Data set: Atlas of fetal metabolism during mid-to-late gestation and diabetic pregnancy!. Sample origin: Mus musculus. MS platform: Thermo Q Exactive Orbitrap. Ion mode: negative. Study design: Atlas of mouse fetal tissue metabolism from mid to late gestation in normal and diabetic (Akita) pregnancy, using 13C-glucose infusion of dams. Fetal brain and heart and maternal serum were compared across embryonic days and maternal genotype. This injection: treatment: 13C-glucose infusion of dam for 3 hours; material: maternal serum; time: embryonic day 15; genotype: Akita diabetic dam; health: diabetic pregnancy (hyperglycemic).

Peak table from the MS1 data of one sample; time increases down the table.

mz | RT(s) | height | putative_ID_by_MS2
203.066 | 583 | 1.3e6 |
291.055 | 583 | 1.1e6 |
919.200 | 583 | 9.2e5 |
291.152 | 583 | 8.5e5 |
913.208 | 583 | 7.5e5 |
291.035 | 583 | 7.2e5 |
935.177 | 583 | 6.8e5 |
343.993 | 583 | 5.6e5 |
145.017 | 583 | 5.5e5 |
145.054 | 583 | 5.3e5 |
291.045 | 583 | 5.0e5 |
291.082 | 586 | 5.1e8 |
145.036 | 586 | 6.0e7 |
583.171 | 586 | 1.3e7 | C20H31N4O16-
145.538 | 586 | 5.9e6 |
143.081 | 586 | 2.2e6 |
897.230 | 586 | 1.9e6 |
187.071 | 586 | 1.5e6 |
72.771 | 586 | 1.3e6 |
222.483 | 586 | 1.3e6 |
123.543 | 586 | 1.3e6 |
720.053 | 586 | 1.1e6 |
230.995 | 586 | 8.0e5 |
114.054 | 586 | 6.8e5 |
247.092 | 586 | 6.7e5 |
376.972 | 586 | 6.0e5 |
272.064 | 586 | 6.0e5 |
273.072 | 586 | 5.9e5 |
427.963 | 590 | 5.1e6 |
523.085 | 590 | 6.8e5 |
389.059 | 599 | 3.2e6 |
209.029 | 606 | 6.7e5 |
88.986 | 612 | 1.0e6 |
254.980 | 615 | 6.3e6 |
389.049 | 619 | 1.1e6 |
194.926 | 626 | 2.9e7 |
96.958 | 629 | 2.3e7 |
216.908 | 629 | 2.1e6 |
314.875 | 629 | 1.3e6 |
173.007 | 636 | 7.6e6 |
